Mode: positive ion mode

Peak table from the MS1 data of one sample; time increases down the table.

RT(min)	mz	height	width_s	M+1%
8.79	100.513	1.7e1	4	-
8.79	182.986	1.3e1	7	-
8.79	139.992	1.8e1	6	-
8.82	153.982	8.1e0	6	-
8.83	112.958	1.3e1	6	-
8.83	140.996	1.0e1	7	-
8.83	100.010	6.1e0	6	-
8.84	100.511	2.5e1	13	-
8.85	158.004	1.6e1	10	-
8.85	112.524	1.0e1	4	-
8.85	145.934	1.4e1	9	-
8.85	100.010	6.1e0	6	-
8.86	114.975	1.7e1	7	-
8.86	143.964	1.5e1	7	-
8.86	112.961	1.4e1	8	-
8.87	111.985	2.7e1	6	-
8.89	115.968	1.6e1	8	-
8.89	126.961	8.1e0	5	-
8.90	113.018	1.1e1	3	-
8.91	100.014	8.1e0	3	-
8.94	186.962	5.1e1	12	-
8.94	275.211	9.3e0	6	-
8.95	130.009	6.1e0	4	-
8.97	156.978	1.4e1	4	-
8.97	169.978	1.3e1	4	-
8.98	111.987	2.2e1	7	-
9.00	795.338	1.7e1	5	-
9.00	149.963	1.0e1	6	-
9.01	790.384	2.4e1	4	56
9.01	488.271	1.7e1	3	-
9.02	466.226	5.2e1	7	-
9.02	486.102	3.7e1	5	-
9.02	171.997	1.1e1	5	-
9.03	106.079	1.0e1	3	-
9.04	121.067	4.9e1	10	-
9.04	267.126	3.8e1	6	-
9.04	425.142	2.3e1	4	-
9.04	475.264	1.6e1	5	-
9.04	112.960	1.4e1	7	-
9.04	112.519	8.3e0	7	-
9.05	440.105	1.3e1	7	-
9.06	110.522	8.1e0	6	-
9.06	121.064	5.1e1	4	-
9.06	113.012	1.0e1	5	-
9.07	419.234	3.1e1	5	-
9.07	434.261	1.0e1	4	-
9.08	114.972	1.2e1	6	-
9.08	366.039	1.0e1	3	-
9.09	113.020	1.6e1	4	-
9.10	143.965	1.3e1	6	-
9.10	159.965	1.0e1	3	-
9.11	111.523	1.9e1	12	-
9.12	321.054	7.1e0	5	-
9.12	117.961	6.1e0	3	-
9.13	201.001	8.1e0	5	-
9.14	404.215	3.4e1	5	-
9.14	139.998	1.5e1	4	-
9.14	172.001	1.4e1	4	-
9.16	159.970	1.7e1	7	-
9.17	486.106	1.9e1	3	-
9.17	247.010	6.9e0	4	-
9.17	169.982	1.9e1	3	-
9.18	433.248	3.1e1	3	-
9.18	115.967	2.4e1	13	-
9.18	488.269	1.2e1	4	-
9.18	101.076	7.1e0	3	-
9.19	404.205	3.1e1	5	32
9.19	158.005	1.7e1	10	-
9.21	267.126	2.4e1	7	-
9.23	117.943	8.9e0	5	-
9.23	113.016	9.1e0	6	-
9.23	369.178	9.1e0	4	-
9.25	154.996	1.8e1	5	-
9.27	110.020	2.9e1	15	-
9.27	391.287	6.7e0	4	-
9.28	267.132	2.0e1	4	-
9.28	117.961	8.3e0	5	-
9.29	184.985	1.8e1	7	-
9.29	171.997	1.2e1	6	-
9.29	114.968	7.0e0	4	-
9.31	141.966	3.9e1	4	-
9.31	303.886	9.1e0	7	-
9.32	433.236	1.3e1	3	-
9.33	112.522	9.4e0	4	-
9.33	101.509	7.1e0	3	-
9.35	154.991	2.3e1	3	-
9.35	139.990	2.1e1	5	-
9.36	186.959	5.1e1	5	-
9.37	117.963	1.2e1	4	-
9.38	112.959	1.2e1	4	-
9.38	113.016	1.1e1	5	-
9.41	110.019	2.4e1	3	-
9.41	111.982	1.9e1	10	-
9.42	165.990	1.1e1	3	-
9.45	153.985	8.1e0	4	-
9.45	139.996	2.0e1	9	-
9.46	111.524	1.8e1	12	-
9.48	154.993	2.2e1	8	-
9.49	186.961	4.3e1	4	-
9.49	156.965	8.1e0	4	-
